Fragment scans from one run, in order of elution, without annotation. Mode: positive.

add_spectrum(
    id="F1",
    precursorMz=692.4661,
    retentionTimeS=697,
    peakList=[(692.4706,100),(632.4461,25),(520.3250,11),(450.2845,9),(689.4993,8),(690.5089,8),(633.4547,7),(689.3698,6),(390.2531,6),(368.2962,5),(408.1987,5),(580.3461,5),(211.0588,5),(228.0853,5),(396.2754,5),(284.1518,5),(581.3503,5),(238.1378,4),(340.2141,4),(302.1584,4),(690.9572,4),(305.1537,4),(690.4341,4),(228.1930,4),(193.0522,4),(313.2224,4),(268.1198,4),(386.2148,4)]
)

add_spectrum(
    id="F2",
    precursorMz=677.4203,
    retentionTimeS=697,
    peakList=[(677.4235,100),(239.0952,11),(235.0926,10),(566.2988,9),(205.0856,8),(675.5214,7),(674.3912,6),(621.3614,6),(449.2149,6),(637.4706,6),(237.0747,6),(565.3006,6),(231.1115,5),(618.4020,5),(211.1004,5),(627.5130,5),(674.4632,5),(255.0943,5),(236.0949,5),(397.2558,5),(675.3998,5),(280.0920,5),(169.0963,5),(251.0918,5),(505.2717,5),(567.3890,5),(219.0627,5),(455.1732,4)]
)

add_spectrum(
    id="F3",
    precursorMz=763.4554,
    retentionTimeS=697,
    peakList=[(763.4637,100),(760.5792,65),(759.5745,46),(760.4943,38),(761.5921,28),(283.1158,20),(323.1130,19),(761.4970,16),(281.1050,15),(259.0968,15),(261.1093,14),(263.0965,14),(265.1089,13),(219.1014,13),(236.1484,13),(277.1053,12),(474.3753,12),(293.1711,11),(305.1035,10),(287.0966,10),(591.3102,10),(703.4395,9),(651.3196,9),(235.0993,9),(247.0938,9),(344.1453,8),(704.4498,8),(705.4500,8)]
)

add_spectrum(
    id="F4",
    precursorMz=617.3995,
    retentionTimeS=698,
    peakList=[(617.4036,100),(505.2780,26),(615.4724,20),(614.4513,12),(615.1808,9),(615.3826,8),(506.2819,8),(575.6033,7),(535.3294,7),(615.5868,7),(151.1456,7),(393.1562,6),(615.3293,6),(475.2996,6),(423.2000,5),(305.1387,5),(380.4323,5),(211.0582,5),(364.1853,5),(122.0998,5),(507.3358,5),(109.0990,5),(258.1547,5),(133.1125,4),(150.0171,4),(175.1048,4),(335.2775,4),(614.5964,4)]
)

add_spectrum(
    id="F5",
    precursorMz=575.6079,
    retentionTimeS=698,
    peakList=[(557.6065,100),(573.4012,99),(572.3901,67),(558.6025,61),(465.2431,51),(109.1014,50),(575.6042,50),(361.3844,45),(466.2561,43),(291.3048,39),(165.1684,37),(127.1461,36),(223.2431,34),(305.3210,30),(467.2562,29),(249.2602,28),(151.1488,27),(298.1383,26),(376.4002,26),(521.3137,26),(523.3174,26),(123.1145,25),(166.1635,25),(558.4594,23),(297.1282,23),(535.3259,22),(561.5390,22),(167.0748,22)]
)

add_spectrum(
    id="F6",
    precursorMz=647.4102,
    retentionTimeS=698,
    peakList=[(647.4144,100),(235.1322,35),(263.1264,16),(475.2681,11),(588.3955,9),(281.1376,9),(645.4780,8),(587.3946,8),(236.1343,5),(282.1349,5),(253.1474,4),(476.2726,4),(264.1278,4),(219.1352,3),(217.1224,3),(380.2053,3),(201.1230,3),(535.2811,3),(179.1079,3),(306.1237,3),(190.1257,3),(189.1277,3),(363.1335,3),(193.1224,2),(207.0642,2),(645.3892,2),(299.1820,2),(423.1661,2)]
)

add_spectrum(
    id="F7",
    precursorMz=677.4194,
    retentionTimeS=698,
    peakList=[(677.4241,100),(617.3993,10),(279.0865,10),(565.2985,9),(207.1001,8),(239.0890,8),(449.2117,8),(561.3353,7),(675.4759,7),(237.0745,6),(280.0969,6),(675.3823,6),(251.0900,5),(235.0979,5),(297.0973,5),(323.1123,5),(505.2793,5),(618.4026,5),(567.3051,4),(195.0966,4),(189.0915,4),(477.3123,4),(211.0963,4),(177.1253,4),(269.1521,4),(149.0928,4),(673.4888,4),(566.2943,3)]
)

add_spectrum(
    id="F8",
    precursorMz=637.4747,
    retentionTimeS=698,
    peakList=[(577.4558,100),(635.3223,99),(423.2870,65),(269.1493,48),(637.4755,46),(578.4590,45),(223.1438,39),(381.2734,31),(311.1593,25),(465.3343,17),(251.1375,17),(561.2854,17),(382.2768,16),(353.2084,15),(507.3393,13),(363.2615,13),(441.2965,13),(442.2962,12),(335.2751,12),(553.4196,12),(579.4647,12),(562.2811,12),(563.3021,12),(234.1127,11),(466.3369,10),(205.1303,10),(634.4766,10),(635.4604,10)]
)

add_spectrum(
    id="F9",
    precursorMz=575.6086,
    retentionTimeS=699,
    peakList=[(573.4127,100),(558.6027,60),(557.6018,58),(465.2417,49),(575.6096,44),(111.1155,41),(123.1160,36),(291.3068,35),(572.3967,31),(573.4990,31),(503.2417,28),(137.1337,27),(179.1876,27),(361.3844,25),(165.1598,25),(549.2836,24),(424.2073,23),(221.0426,22),(95.0855,21),(208.2098,20),(306.3258,20),(141.1595,20),(311.0687,20),(466.2791,20),(174.1237,19),(559.6067,18),(151.1490,18),(169.1966,18)]
)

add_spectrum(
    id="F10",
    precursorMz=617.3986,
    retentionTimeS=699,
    peakList=[(617.4016,100),(505.2787,21),(615.4794,12),(506.2804,12),(393.1508,10),(95.0826,7),(615.4214,7),(575.6143,6),(614.4199,6),(394.1480,6),(557.6025,6),(599.4578,5),(148.1255,5),(507.2827,5),(166.1224,5),(423.1924,5),(130.1598,5),(332.2652,4),(363.1877,4),(595.9368,4),(445.1556,4),(395.1622,4),(109.1042,4),(191.1232,4),(475.2958,4),(402.3073,4),(463.3295,4),(614.4817,4)]
)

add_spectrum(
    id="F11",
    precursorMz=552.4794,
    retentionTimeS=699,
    peakList=[(552.4813,100),(535.4561,82),(550.4009,60),(536.4620,58),(283.1725,57),(385.3714,35),(237.1137,34),(341.3375,33),(396.2320,29),(351.1766,27),(550.6245,26),(133.0851,25),(209.1094,25),(279.2898,24),(270.2734,24),(537.4646,19),(534.5229,18),(202.1707,17),(517.5277,17),(157.1021,17),(146.1162,16),(264.2714,16),(121.0961,15),(311.2885,14),(548.6080,14),(160.1203,13),(175.1134,13),(248.1269,13)]
)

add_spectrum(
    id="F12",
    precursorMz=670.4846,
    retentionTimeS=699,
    peakList=[(667.3113,100),(668.3159,64),(610.4728,54),(593.2760,33),(611.4672,33),(670.4896,23),(228.0866,22),(594.2847,21),(503.2449,19),(465.2275,17),(540.3607,14),(512.3589,14),(480.2439,14),(456.2917,13),(182.0824,12),(190.1238,12),(498.3359,11),(668.5014,11),(193.0488,11),(667.4651,11),(200.0848,10),(284.1539,9),(368.2818,9),(549.2840,9),(136.0761,9),(233.0758,9),(466.2334,9),(483.2916,9)]
)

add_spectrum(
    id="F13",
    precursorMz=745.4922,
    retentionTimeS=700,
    peakList=[(745.4953,100),(685.4749,34),(686.4833,18),(551.3646,14),(664.4966,13),(278.1516,10),(277.1552,9),(743.5103,9),(283.1133,8),(295.1711,8),(337.1799,8),(318.1697,7),(663.4876,7),(625.4528,7),(379.2232,6),(491.3465,6),(743.5018,6),(219.1001,6),(421.3010,6),(552.3698,6),(399.2263,6),(574.3513,6),(742.4767,6),(281.1662,5),(573.3501,5),(355.1869,5),(742.6115,5),(633.3604,4)]
)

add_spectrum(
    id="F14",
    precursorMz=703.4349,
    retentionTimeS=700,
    peakList=[(703.4417,100),(701.4897,26),(535.3182,17),(643.4129,15),(700.4800,14),(700.5703,12),(701.2697,11),(259.0922,10),(221.0855,9),(591.3202,9),(592.3169,9),(590.3830,8),(323.0991,8),(589.3453,8),(221.1083,8),(516.3368,8),(305.1053,7),(243.1028,7),(233.1626,7),(174.0954,7),(267.0816,7),(441.2258,7),(505.3578,7),(330.1675,6),(419.1700,6),(700.3651,6),(146.1159,5),(427.1024,5)]
)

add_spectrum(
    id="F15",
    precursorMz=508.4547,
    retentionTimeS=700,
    peakList=[(491.4322,100),(492.4328,39),(239.1488,16),(244.9552,13),(311.2958,13),(133.0848,12),(493.4227,10),(506.4084,10),(468.1989,9),(191.1796,9),(296.1108,9),(385.3508,8),(414.2038,8),(506.3405,8),(341.3407,8),(437.4187,7),(195.1154,7),(469.2234,7),(506.4612,7),(253.2810,7),(328.2491,7),(177.1125,7),(386.3711,6),(262.2526,6),(488.4498,6),(470.4298,6),(494.4466,6),(187.1085,5)]
)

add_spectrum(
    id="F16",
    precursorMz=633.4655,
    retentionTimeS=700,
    peakList=[(633.4691,100),(577.4548,73),(269.1472,50),(381.2679,32),(223.1452,30),(423.2845,28),(631.4506,24),(465.3318,19),(335.2751,18),(353.2105,17),(578.4617,17),(507.3456,16),(563.2997,15),(329.1642,15),(441.2910,15),(463.3160,15),(335.1996,14),(553.4201,14),(139.1255,13),(205.1343,13),(382.2952,13),(311.1573,12),(283.1704,12),(224.1444,12),(251.1378,11),(614.4960,11),(520.2833,11),(147.1128,11)]
)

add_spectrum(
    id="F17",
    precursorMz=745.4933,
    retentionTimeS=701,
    peakList=[(745.4965,100),(685.4742,27),(379.2216,15),(295.1634,9),(407.2876,9),(573.3503,9),(491.3452,9),(686.4755,9),(277.1540,8),(551.3632,7),(663.4947,7),(249.1564,6),(742.4706,6),(503.3053,5),(625.4586,5),(380.2251,5),(552.3742,5),(231.1518,5),(665.4974,4),(664.4890,4),(161.0971,4),(575.3593,4),(399.2203,4),(530.3690,4),(439.2392,4),(492.3591,4),(742.6010,4),(742.5121,4)]
)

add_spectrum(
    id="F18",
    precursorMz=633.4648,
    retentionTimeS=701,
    peakList=[(633.4681,100),(577.4568,45),(269.1505,19),(223.1398,18),(423.2845,14),(139.1220,9),(463.3119,9),(507.3390,9),(205.1306,8),(578.4443,8),(251.1368,8),(630.5168,8),(631.5265,8),(630.4514,7),(169.0986,7),(520.2870,7),(631.4487,7),(395.2816,7),(335.1956,6),(252.1185,6),(465.3296,6),(630.3674,6),(146.1350,6),(314.2235,6),(140.1227,6),(156.0690,5),(150.0241,5),(224.1200,5)]
)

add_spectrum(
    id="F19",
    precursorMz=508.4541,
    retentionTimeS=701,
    peakList=[(491.4298,100),(492.4274,53),(508.4525,44),(493.4309,33),(239.1496,32),(468.2006,27),(465.3870,17),(232.1432,16),(506.3714,16),(225.1195,16),(190.1661,16),(367.4483,15),(268.2627,14),(133.0869,11),(177.1108,10),(506.4301,10)]
)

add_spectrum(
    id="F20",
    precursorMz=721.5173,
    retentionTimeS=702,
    peakList=[(721.5196,100),(719.4771,26),(718.4494,14),(663.4910,14),(664.4988,13),(277.1541,12),(379.2134,8),(717.5374,8),(249.1542,7),(718.5547,7),(717.4470,7),(190.1195,7),(273.2335,6),(295.1592,6),(665.5167,6),(293.1373,6),(200.1073,6),(659.4473,5),(222.1356,5),(545.3312,5),(421.2357,5),(288.1093,5),(499.2675,5),(551.3824,5),(373.2275,4),(509.3153,4),(685.4407,4),(603.4686,3)]
)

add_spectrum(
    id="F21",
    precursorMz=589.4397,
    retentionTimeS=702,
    peakList=[(589.4418,100),(587.4283,21),(479.2592,14),(587.4846,11),(397.2682,10),(225.1135,9),(211.0627,9),(199.1139,8),(586.4883,8),(175.1282,7),(156.0734,7),(384.1530,7),(186.0874,7),(193.0449,7),(586.5648,6),(161.1008,5),(480.2948,5),(215.0892,5),(359.2246,5),(585.5794,5),(586.4025,4)]
)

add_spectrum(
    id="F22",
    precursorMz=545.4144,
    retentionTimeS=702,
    peakList=[(545.4167,100),(543.3922,13),(526.4744,9),(419.2839,8),(159.1136,7),(286.8582,7),(492.7475,7),(173.1295,6),(323.2568,6),(122.0957,6),(356.2454,5),(357.2397,5),(542.3822,5)]
)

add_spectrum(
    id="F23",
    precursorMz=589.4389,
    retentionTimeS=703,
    peakList=[(589.4432,100),(587.4180,16),(193.0468,12),(587.4987,7),(479.2564,6),(487.3043,6),(571.4590,6),(481.2638,5),(287.1536,5),(586.4766,5),(397.2646,4),(302.2513,4),(416.2586,4),(357.0319,4),(463.3070,4),(107.0824,4),(304.1668,4),(530.2863,4),(586.4166,4),(586.3782,4),(179.1098,3),(161.0894,3),(185.1276,3),(190.1192,3),(549.2668,3),(211.0637,3),(529.3966,3),(225.1165,3)]
)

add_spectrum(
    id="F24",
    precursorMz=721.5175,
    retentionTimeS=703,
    peakList=[(721.5224,100),(663.4902,32),(719.4579,19),(664.4949,11),(718.5342,11),(718.4559,9),(379.2282,9),(380.2234,8),(578.5276,8),(717.5352,8),(277.1540,7),(361.2910,7),(407.2913,7),(607.3420,7),(260.1256,7),(275.1292,7),(549.2492,6),(659.4476,6),(665.4882,6),(551.3654,6),(566.2943,6),(165.1624,5),(304.1664,5),(438.1961,5),(716.2939,5),(491.3462,5),(133.1005,5),(249.1568,5)]
)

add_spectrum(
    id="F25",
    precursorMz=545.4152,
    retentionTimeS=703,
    peakList=[(545.4147,100),(419.2737,14),(356.2326,10),(543.3936,10),(268.2576,7),(434.3121,7),(231.2110,7),(358.0999,7),(175.0783,7),(307.0924,6),(543.7617,6),(293.1446,5),(159.1183,5),(420.2879,4)]
)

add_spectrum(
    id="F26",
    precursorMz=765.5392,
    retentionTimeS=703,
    peakList=[(765.5467,100),(763.4631,35),(283.1134,24),(761.5177,14),(247.0916,13),(477.3215,13),(763.5581,13),(237.1087,12),(762.5082,11),(705.4481,10),(305.1044,10),(593.3550,10),(219.0987,9),(231.1049,9),(643.4186,9),(266.1195,9),(263.0915,8),(284.1251,7),(265.1060,7),(761.3765,7),(292.2393,7),(311.3150,7),(612.3809,7),(611.4251,7),(610.3804,7),(297.1590,6),(436.4327,6),(128.1053,6)]
)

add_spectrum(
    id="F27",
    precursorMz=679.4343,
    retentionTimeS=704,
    peakList=[(677.4244,100),(677.4948,95),(679.4374,94),(239.0916,26),(279.0872,20),(233.0811,14),(617.3989,11),(215.0719,10),(221.0802,9),(207.0980,9),(297.0925,8),(405.1283,8),(567.3107,7),(261.0764,7),(149.0929,7),(219.0664,6),(205.0842,6),(618.4034,6),(240.0927,6),(619.4128,6),(235.0940,6),(251.0900,5),(269.1270,5),(309.0894,5),(565.3062,5),(505.2715,5),(305.1724,5),(237.0712,5)]
)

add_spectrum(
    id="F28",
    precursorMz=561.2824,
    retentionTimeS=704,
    peakList=[(561.2874,100),(532.2432,26),(533.2538,19),(476.2173,15),(504.2483,14),(505.2518,12),(515.2365,10),(534.2581,10),(477.2227,9),(559.3913,8),(559.4647,8),(517.2494,8),(535.2588,6),(488.2191,6),(461.1869,6),(503.2070,6),(474.2361,6),(518.2882,5),(159.1138,5),(461.2308,5),(490.2266,4),(441.2493,4),(551.9005,4),(477.2580,4),(514.1446,4),(473.1986,4),(558.4356,4),(262.2546,4)]
)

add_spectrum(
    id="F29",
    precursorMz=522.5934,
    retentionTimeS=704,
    peakList=[(522.5961,100),(270.3143,9),(298.3480,6),(271.1658,5),(503.3922,5),(165.0833,4),(116.0474,4),(336.1484,4),(180.0474,3),(306.1365,3),(252.1915,3),(199.1563,3),(271.1454,3),(275.2365,3),(125.0596,3),(397.2984,3),(467.3350,3),(286.1800,2),(219.1805,2),(355.2511,2),(519.4319,2),(399.3016,2),(504.3829,2),(520.5770,2)]
)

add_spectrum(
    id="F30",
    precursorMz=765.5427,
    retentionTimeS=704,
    peakList=[(765.5467,100),(763.4619,64),(265.1052,16),(247.0980,16),(259.0958,15),(323.1109,12),(761.5193,12),(245.0761,11),(171.1170,11),(221.1204,9),(246.1109,9),(388.2360,9),(394.1659,9),(242.2570,8),(241.0888,8),(270.0871,8),(201.1230,8),(429.3682,8),(704.4648,8),(592.3654,8),(331.6530,8),(221.0790,7),(281.0986,7),(593.3297,7),(263.0860,7),(419.1590,7),(761.5881,7),(762.4933,7)]
)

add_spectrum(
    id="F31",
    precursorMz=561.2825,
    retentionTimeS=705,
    peakList=[(561.2883,100),(532.2487,23),(505.2571,13),(559.3815,13),(533.2462,12),(476.2219,11),(535.2804,10),(516.2458,9),(489.2275,8),(477.2459,8),(436.2542,7),(515.2496,7),(504.2510,7),(517.2589,7),(534.2535,7),(435.2478,6),(475.2062,5),(503.2355,5),(434.2406,4),(473.1958,4),(177.8872,4),(447.2151,4),(460.2306,4),(558.3770,4),(507.2834,4),(559.4391,4),(396.2330,4),(518.2585,4)]
)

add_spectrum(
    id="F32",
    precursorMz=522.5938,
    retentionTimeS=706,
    peakList=[(522.5972,100),(271.1538,6),(397.2852,5),(519.3882,5),(520.3925,5),(520.5763,4),(270.3195,4),(124.0827,4),(265.1479,4),(298.3497,4),(233.1449,4),(466.8397,4),(520.3354,4),(339.1454,4),(236.2497,4),(487.4742,4),(399.2835,3),(504.4286,3),(299.3370,3),(281.1445,3),(482.3766,3),(130.1545,3),(398.2913,2)]
)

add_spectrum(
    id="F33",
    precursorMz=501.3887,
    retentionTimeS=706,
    peakList=[(501.3919,100),(482.4606,25),(467.3315,12),(499.4126,12),(255.2870,11),(266.2842,10),(464.7707,9),(499.3676,9),(207.1386,8),(161.1330,8),(284.2938,7),(483.4373,7),(466.3317,6),(249.1188,6),(263.0730,6),(486.3525,6),(464.4521,5),(111.1177,5)]
)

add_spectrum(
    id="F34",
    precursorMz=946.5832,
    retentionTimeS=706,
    peakList=[(591.3853,100),(946.5825,42),(592.3839,37),(944.5651,36),(593.3932,22),(404.2019,13),(444.1992,12),(425.3528,12),(445.1963,10),(426.3711,8),(886.5699,8),(943.5815,8),(340.1941,8),(416.2008,7),(943.5372,7),(398.1931,7),(519.2446,6),(588.4155,6),(824.5349,6),(944.6826,6),(398.0613,6),(750.5977,5),(345.1528,5),(835.4708,5),(591.2446,5),(943.6289,5),(353.1913,4),(463.2834,4)]
)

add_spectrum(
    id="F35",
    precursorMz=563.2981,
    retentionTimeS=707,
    peakList=[(563.3024,100),(561.2864,20),(535.3007,14),(535.2735,10),(447.2209,10),(435.2531,8),(536.3021,8),(461.2290,7),(504.2515,6),(534.2632,6),(532.2464,5),(434.2515,5),(507.2697,4),(433.2021,4),(533.2497,4),(517.2627,4),(561.4016,3),(462.2313,2),(505.2598,2),(448.2243,2),(436.2570,2),(476.2213,2),(520.2843,2),(548.2648,2),(381.3374,2),(518.2641,2),(477.2233,2),(508.2883,2)]
)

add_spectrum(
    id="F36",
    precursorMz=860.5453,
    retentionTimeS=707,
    peakList=[(860.5535,100),(858.5394,63),(429.3714,38),(360.1769,23),(430.3718,18),(314.1790,15),(740.4995,15),(801.5305,15),(184.0748,14),(425.3586,14),(342.1754,13),(799.5504,13),(332.1856,13),(798.5185,12),(857.6635,12),(354.1718,12),(418.1833,11),(272.1736,11),(381.1426,11),(378.1869,10),(305.1357,10),(800.5292,9),(431.4003,9),(400.1718,9),(452.1240,8),(118.1222,8),(313.1463,8),(743.4707,8)]
)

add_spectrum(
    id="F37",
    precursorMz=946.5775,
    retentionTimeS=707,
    peakList=[(591.3882,100),(592.3895,33),(946.5826,28),(944.5698,12),(593.3959,12),(464.2256,5),(884.5306,5),(943.5344,5),(594.4133,4),(386.1952,4),(943.6380,4),(340.1958,4),(267.1263,3),(943.5851,3),(408.1860,3),(479.2682,3),(404.1974,3),(564.3121,3),(886.5787,3),(885.5363,3),(190.8366,3),(475.2817,3),(631.4360,3),(531.3601,3),(358.2037,2),(247.2054,2),(447.2330,2),(829.5027,2)]
)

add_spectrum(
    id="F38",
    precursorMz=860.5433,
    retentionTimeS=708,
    peakList=[(860.5471,100),(858.5323,59),(800.5244,36),(360.1794,19),(332.1876,17),(740.5023,10),(429.3749,10),(314.1718,9),(381.3285,9),(430.4132,8),(372.1779,8),(361.1868,8),(321.1318,8),(688.4016,8),(308.1601,7),(378.1881,7),(435.2086,7),(400.1704,7),(303.1226,7),(505.3493,6),(857.5895,6),(801.5303,6),(418.1836,6),(798.5040,6),(570.3027,6),(799.5079,6),(419.1913,6),(381.1512,6)]
)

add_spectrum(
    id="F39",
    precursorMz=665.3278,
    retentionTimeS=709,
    peakList=[(665.3337,100),(559.2709,69),(560.2753,27),(619.2938,21),(587.2658,18),(663.4468,12),(429.0930,12),(549.2911,11),(577.2837,10),(561.2923,10),(456.2894,9),(620.2988,9),(485.2308,8),(503.2407,8),(431.0833,7),(486.2102,7),(460.2172,7),(283.0317,7),(662.4911,7),(459.2285,7),(473.2361,7),(661.4752,6),(513.2180,6),(359.0241,6),(487.2254,6),(514.2289,6),(391.2838,6),(474.2339,5)]
)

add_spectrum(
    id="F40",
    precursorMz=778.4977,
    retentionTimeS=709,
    peakList=[(778.4954,100),(774.5067,73),(277.1091,68),(295.1155,65),(775.5157,45),(184.0694,28),(524.3550,23),(525.3770,23),(249.1121,23),(657.4263,23),(231.0957,21),(776.5223,20),(296.1202,19),(366.2303,19),(662.3868,18),(466.2338,17),(426.2436,17),(306.1695,17),(584.3758,16),(406.1529,16),(351.1777,16),(321.1794,15),(605.3295,15),(663.3743,15),(604.3931,15),(636.4872,15),(241.0835,14),(173.1053,14)]
)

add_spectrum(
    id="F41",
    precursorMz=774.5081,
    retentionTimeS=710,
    peakList=[(774.5100,100),(772.4999,36),(295.1179,27),(277.1059,22),(334.1659,17),(714.4932,16),(296.1172,15),(288.1621,13),(259.0974,11),(249.1127,11),(602.3686,9),(662.3864,8),(604.3813,8),(715.4944,8),(712.4578,8),(717.4554,6),(231.1065,6),(364.2034,6),(297.1218,6),(213.0868,6),(203.1003,6),(306.1709,6),(332.1542,6),(283.2650,5),(430.2197,5),(719.4848,5),(250.1163,5),(254.1019,5)]
)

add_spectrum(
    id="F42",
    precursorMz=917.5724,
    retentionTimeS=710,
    peakList=[(917.5775,100),(552.2697,73),(551.2626,42),(607.2582,19),(751.5239,15),(789.9867,14),(639.2908,13),(109.0642,12),(677.9652,12),(731.4763,12),(593.1769,11),(554.2722,11),(291.2274,11),(579.2723,11),(593.4014,11),(163.1471,11),(547.2272,10),(553.2598,10),(915.5497,10),(623.2993,10),(642.2746,10),(831.5598,9),(914.6041,9),(121.0600,9),(599.2544,9),(347.1682,9),(493.2643,8),(580.2542,8)]
)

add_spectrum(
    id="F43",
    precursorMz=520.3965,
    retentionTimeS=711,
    peakList=[(520.4014,100),(250.1445,30),(191.1075,14),(149.0958,11),(190.1219,11),(296.1475,10),(278.1393,10),(251.1451,7),(209.1172,7),(232.1343,7),(408.2699,5),(397.2953,5),(181.1216,5),(270.3123,5),(298.3486,4),(279.1405,4),(237.1149,3),(518.3783,3),(188.1055,3),(252.1456,3),(271.1508,3),(271.3140,3),(145.1026,3),(165.0900,3),(208.1362,3),(163.1133,3),(517.3679,3),(271.2064,3)]
)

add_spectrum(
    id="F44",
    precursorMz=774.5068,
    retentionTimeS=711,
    peakList=[(774.5131,100),(772.4924,29),(295.1154,23),(334.1643,19),(277.1060,19),(714.4877,16),(715.4887,16),(602.3638,10),(231.1024,10),(259.0942,8),(335.1674,6),(288.1621,6),(346.1660,6),(249.1117,5),(610.3750,5),(306.1687,5),(352.1804,5),(260.1660,5),(718.4581,5),(391.2113,5),(662.3830,5),(374.1601,5),(482.3225,5),(490.2366,5),(563.3697,5),(338.1326,5),(658.4201,5),(280.1617,5)]
)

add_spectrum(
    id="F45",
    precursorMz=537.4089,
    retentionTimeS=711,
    peakList=[(537.4124,100),(165.0914,13),(327.0946,10),(534.5937,9),(397.2874,9),(255.1549,8),(441.3007,8),(535.4078,8),(534.4503,8),(535.3667,7),(227.0600,7),(535.6074,7),(122.0757,6),(441.4616,5),(271.1464,5),(307.0651,5),(535.2556,5)]
)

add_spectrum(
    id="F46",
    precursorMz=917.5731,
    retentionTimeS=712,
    peakList=[(917.5736,100),(551.2646,97),(471.2365,86),(749.4293,65),(527.3009,45),(552.2715,39),(415.1744,38),(805.4842,36),(693.3559,32),(637.2950,30),(472.2417,28),(831.5778,27),(149.0599,23),(627.2997,19),(479.2386,18),(563.2207,18),(417.1839,18),(493.2612,18),(750.4277,17),(639.2820,17),(787.4844,17),(913.6317,16),(731.4050,16),(528.3100,16),(914.5999,16),(529.3130,15),(163.1061,15),(259.2137,15)]
)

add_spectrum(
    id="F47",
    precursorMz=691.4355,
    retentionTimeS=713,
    peakList=[(691.4397,100),(251.0927,46),(205.0845,16),(631.4175,13),(233.0807,11),(688.4811,9),(519.2910,7),(252.0957,6),(689.4841,6),(269.1019,5),(579.3098,5),(325.1662,5),(223.0963,5),(632.4210,4),(206.0912,4),(317.1720,4),(407.1695,4),(234.0815,3),(187.0736,3),(261.1120,3),(307.1510,3),(207.0986,3),(521.3070,3),(224.0981,3),(633.4352,3),(279.1564,3),(520.2975,3),(463.2265,2)]
)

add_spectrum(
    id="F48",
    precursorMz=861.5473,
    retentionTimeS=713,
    peakList=[(471.2385,100),(415.1757,91),(527.2985,88),(749.4255,75),(861.5515,74),(693.3630,68),(694.3626,34),(637.3018,34),(528.3012,31),(731.4186,28),(750.4276,26),(416.1764,25),(163.1109,25),(858.5339,24),(800.5328,24),(472.2390,22),(360.1768,19),(149.0597,19),(619.2892,19),(563.2281,18),(581.2331,18),(859.5460,17),(583.3619,16),(675.3547,13),(751.4340,13),(732.4193,13),(638.3153,12),(332.1847,11)]
)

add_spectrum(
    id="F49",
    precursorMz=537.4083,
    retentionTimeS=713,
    peakList=[(537.4132,100),(255.1566,25),(397.2934,23),(284.3302,15),(534.4475,10),(535.4526,10),(295.1731,9),(269.2137,8),(535.3729,8),(322.1482,7),(398.2942,6),(282.2831,6),(353.2734,6),(490.1675,6),(272.1637,6)]
)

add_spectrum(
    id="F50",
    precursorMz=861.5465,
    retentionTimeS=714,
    peakList=[(527.2994,100),(415.1759,97),(471.2379,89),(749.4259,64),(693.3632,61),(637.3003,32),(416.1789,29),(528.3011,29),(472.2402,28),(861.5547,27),(750.4335,27),(731.4144,26),(163.1114,25),(675.3492,20),(694.3681,20),(267.1222,16),(149.0598,15),(619.2915,14),(583.3621,14),(732.4157,13),(219.1745,13),(751.4268,12),(858.5342,12),(164.1118,12),(563.2298,11),(638.3043,11),(564.2271,10),(581.2387,10)]
)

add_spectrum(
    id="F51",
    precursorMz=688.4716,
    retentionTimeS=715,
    peakList=[(251.0920,100),(205.0860,42),(688.4745,40),(325.1661,26),(519.2927,20),(631.4160,18),(233.0827,13),(252.0936,12),(269.1012,11),(686.4630,10),(223.0965,10),(234.0793,9),(497.3159,9),(407.1682,8),(579.3147,7),(632.4229,6),(609.4349,6),(189.0876,5),(177.0920,5),(206.0885,5),(576.3488,5),(520.2904,5),(571.3965,5),(459.2691,5),(207.0993,4),(467.1998,4),(381.2281,4),(307.1533,4)]
)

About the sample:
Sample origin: Cyanobacteria
Acquired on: maXis
Preparation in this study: Crude extracts of field-collected cyanobacteria analysed by LC-MS/MS on a Bruker maXis instrument.
Sample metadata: method: maXis LC-MS/MS; material: field-collected marine cyanobacteria crude extract
Study: Marine Cyanobacteria of Panamanian and Red Sea Origin
Repository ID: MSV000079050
